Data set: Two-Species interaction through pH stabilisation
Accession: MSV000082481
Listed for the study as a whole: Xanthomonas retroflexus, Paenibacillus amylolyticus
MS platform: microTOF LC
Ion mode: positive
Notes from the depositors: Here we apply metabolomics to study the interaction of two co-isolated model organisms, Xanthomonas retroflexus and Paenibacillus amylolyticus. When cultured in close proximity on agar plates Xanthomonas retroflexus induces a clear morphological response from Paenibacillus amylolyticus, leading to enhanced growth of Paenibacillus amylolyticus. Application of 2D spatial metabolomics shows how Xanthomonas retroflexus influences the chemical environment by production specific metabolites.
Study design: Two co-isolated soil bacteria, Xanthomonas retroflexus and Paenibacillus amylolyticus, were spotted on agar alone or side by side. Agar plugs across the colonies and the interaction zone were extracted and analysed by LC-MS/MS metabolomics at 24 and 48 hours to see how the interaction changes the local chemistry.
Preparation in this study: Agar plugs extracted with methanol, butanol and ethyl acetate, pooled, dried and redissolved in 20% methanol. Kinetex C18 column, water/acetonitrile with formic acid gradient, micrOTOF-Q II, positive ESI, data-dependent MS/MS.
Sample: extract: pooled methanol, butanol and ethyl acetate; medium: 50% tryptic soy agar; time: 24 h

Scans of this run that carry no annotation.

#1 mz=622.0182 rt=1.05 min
moderate [8-33%]: 287.9467 / 289.9439 / 413.9737 / 415.9745 / 455.9900 / 475.9925. intense [above 33% of base peak]: 393.9742 / 477.9857 / 540.0055 / 558.0184.

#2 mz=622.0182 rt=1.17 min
moderate [8-33%]: 274.9344 / 287.9514 / 331.9562 / 393.9679 / 413.9758 / 455.9893 / 475.9938. intense [above 33% of base peak]: 477.9871 / 540.0077 / 558.0121.

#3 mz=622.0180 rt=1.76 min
moderate [8-33%]: 269.9454 / 331.9564 / 393.9706 / 413.9753 / 415.9716 / 455.9845 / 475.9975. intense [above 33% of base peak]: 477.9880 / 540.0063 / 558.0203.

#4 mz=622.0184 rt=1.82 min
moderate [8-33%]: 269.9430 / 331.9520 / 393.9737 / 413.9775 / 455.9899 / 457.9890 / 475.9949. intense [above 33% of base peak]: 477.9862 / 540.0092 / 558.0129.

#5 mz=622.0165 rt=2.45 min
moderate [8-33%]: 331.9584 / 393.9737 / 413.9782 / 415.9770 / 455.9847 / 475.9969 / 477.9893 / 541.0064. intense [above 33% of base peak]: 540.0084 / 558.0171.

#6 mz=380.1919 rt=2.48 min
faint [below 8%]: 112.0967. moderate [8-33%]: 183.1324 / 200.1540 / 213.0928 / 255.1170 / 273.1434 / 315.1847 / 316.1886 / 375.1815. intense [above 33% of base peak]: 272.1410.

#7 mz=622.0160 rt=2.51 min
moderate [8-33%]: 331.9561 / 393.9736 / 413.9787 / 415.9696 / 455.9904 / 475.9963 / 541.0065. intense [above 33% of base peak]: 477.9885 / 540.0083 / 558.0159.

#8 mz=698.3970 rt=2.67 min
moderate [8-33%]: 183.1558 / 268.1717 / 294.1860 / 313.1988 / 383.2318 / 528.3026. intense [above 33% of base peak]: 211.1502 / 217.1247 / 312.1964 / 318.1690.

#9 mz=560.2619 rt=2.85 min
faint [below 8%]: 120.0904 / 298.1577 / 316.1647 / 392.1843. moderate [8-33%]: 141.1098 / 169.1046 / 217.1378 / 246.1225. intense [above 33% of base peak]: 245.1190.

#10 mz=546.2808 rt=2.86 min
faint [below 8%]: 116.0786 / 136.0841 / 143.1254 / 268.1664. moderate [8-33%]: 234.1348 / 262.1328 / 279.1384 / 376.1912. intense [above 33% of base peak]: 233.1339 / 261.1280.

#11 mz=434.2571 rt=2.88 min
moderate [8-33%]: 217.1392 / 245.1366 / 247.1174 / 297.1962 / 315.2043 / 353.2218. intense [above 33% of base peak]: 129.1111 / 147.0852 / 216.1390 / 244.1339.

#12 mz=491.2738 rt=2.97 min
faint [below 8%]: 263.1428 / 279.1377. moderate [8-33%]: 136.0835 / 183.1540 / 211.1497 / 230.1618 / 233.1338 / 235.1480 / 245.1327. intense [above 33% of base peak]: 229.1588.

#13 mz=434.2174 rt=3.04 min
moderate [8-33%]: 120.0891 / 207.1544 / 251.1542 / 264.1464 / 337.1536. intense [above 33% of base peak]: 110.0808 / 129.1106 / 176.1260 / 226.1239 / 263.1429.

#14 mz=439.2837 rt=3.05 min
faint [below 8%]: 98.0691 / 195.1203. moderate [8-33%]: 183.1548 / 211.1495 / 230.1631 / 327.2144. intense [above 33% of base peak]: 229.1600 / 326.2100.

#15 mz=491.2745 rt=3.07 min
faint [below 8%]: 137.0865 / 183.1557. moderate [8-33%]: 230.1629 / 235.1489 / 245.1341. intense [above 33% of base peak]: 136.0838 / 229.1602.

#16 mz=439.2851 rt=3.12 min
faint [below 8%]: 98.0682 / 126.0645 / 195.1172 / 212.1546. moderate [8-33%]: 183.1564 / 211.1505 / 230.1632 / 327.2143. intense [above 33% of base peak]: 229.1601 / 326.2108.

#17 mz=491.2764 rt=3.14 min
faint [below 8%]: 137.0876 / 244.1330 / 245.1332. moderate [8-33%]: 136.0837 / 230.1622 / 235.1490. intense [above 33% of base peak]: 229.1602.

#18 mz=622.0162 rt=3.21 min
moderate [8-33%]: 197.1345 / 211.1518 / 280.1688 / 331.9586 / 393.9745 / 455.9846 / 475.9951 / 477.9891 / 558.0161. intense [above 33% of base peak]: 540.0049.

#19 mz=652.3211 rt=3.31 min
faint [below 8%]: 136.0836 / 212.1526. moderate [8-33%]: 183.1554 / 211.1509 / 233.1350 / 261.1286 / 280.1412 / 374.2112 / 442.1978. intense [above 33% of base peak]: 279.1385.

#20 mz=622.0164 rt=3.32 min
moderate [8-33%]: 229.1590 / 331.9542 / 393.9726 / 413.9747 / 415.9742 / 455.9874 / 475.9975. intense [above 33% of base peak]: 477.9893 / 540.0078 / 558.0172.

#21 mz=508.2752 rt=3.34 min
moderate [8-33%]: 155.0900 / 183.1555 / 217.1383 / 230.1640 / 244.1709 / 252.1393 / 365.2198. intense [above 33% of base peak]: 136.0841 / 229.1597 / 337.2265.

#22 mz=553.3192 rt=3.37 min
faint [below 8%]: 155.1206 / 201.1343. moderate [8-33%]: 200.1453 / 211.1498 / 228.1407 / 230.1608 / 247.1170 / 327.2140. intense [above 33% of base peak]: 229.1594 / 326.2109.

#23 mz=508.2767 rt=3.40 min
moderate [8-33%]: 233.1335. intense [above 33% of base peak]: 136.0838 / 155.0885 / 183.1560 / 217.1385 / 229.1590 / 244.1703 / 252.1369 / 337.2263 / 365.2205.

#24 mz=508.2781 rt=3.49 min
moderate [8-33%]: 136.0842 / 233.1333 / 261.1273. intense [above 33% of base peak]: 155.0886 / 183.1559 / 217.1399 / 244.1706 / 252.1397 / 337.2265 / 365.2208.

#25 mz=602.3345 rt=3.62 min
moderate [8-33%]: 120.0900 / 183.1566 / 217.1411 / 226.1573 / 229.1476 / 280.1440 / 389.2175. intense [above 33% of base peak]: 211.1511 / 227.1094 / 279.1385.

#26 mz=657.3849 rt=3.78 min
faint [below 8%]: 171.1553 / 195.1188 / 197.1337. moderate [8-33%]: 199.1496 / 264.1466 / 361.1971. intense [above 33% of base peak]: 263.1438 / 360.1950.

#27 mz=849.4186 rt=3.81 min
faint [below 8%]: 245.1331 / 346.1544 / 363.1786 / 530.7814 / 685.3494. moderate [8-33%]: 342.1885 / 474.2084 / 684.3492. intense [above 33% of base peak]: 244.1354 / 341.1848.

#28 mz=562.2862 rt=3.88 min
moderate [8-33%]: 120.0899 / 217.1383 / 245.1331 / 264.1493 / 326.1761 / 373.2257 / 389.2189 / 536.2839. intense [above 33% of base peak]: 226.1580 / 263.1444.

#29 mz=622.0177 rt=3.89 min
moderate [8-33%]: 318.1847 / 393.9731 / 413.9763 / 415.9706 / 455.9890 / 475.9946 / 541.0070. intense [above 33% of base peak]: 477.9872 / 540.0068 / 558.0158.

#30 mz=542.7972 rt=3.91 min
moderate [8-33%]: 169.1401 / 197.1331 / 230.1188 / 264.1463 / 296.1996 / 298.1844 / 331.1651 / 361.1973. intense [above 33% of base peak]: 263.1436 / 360.1922.
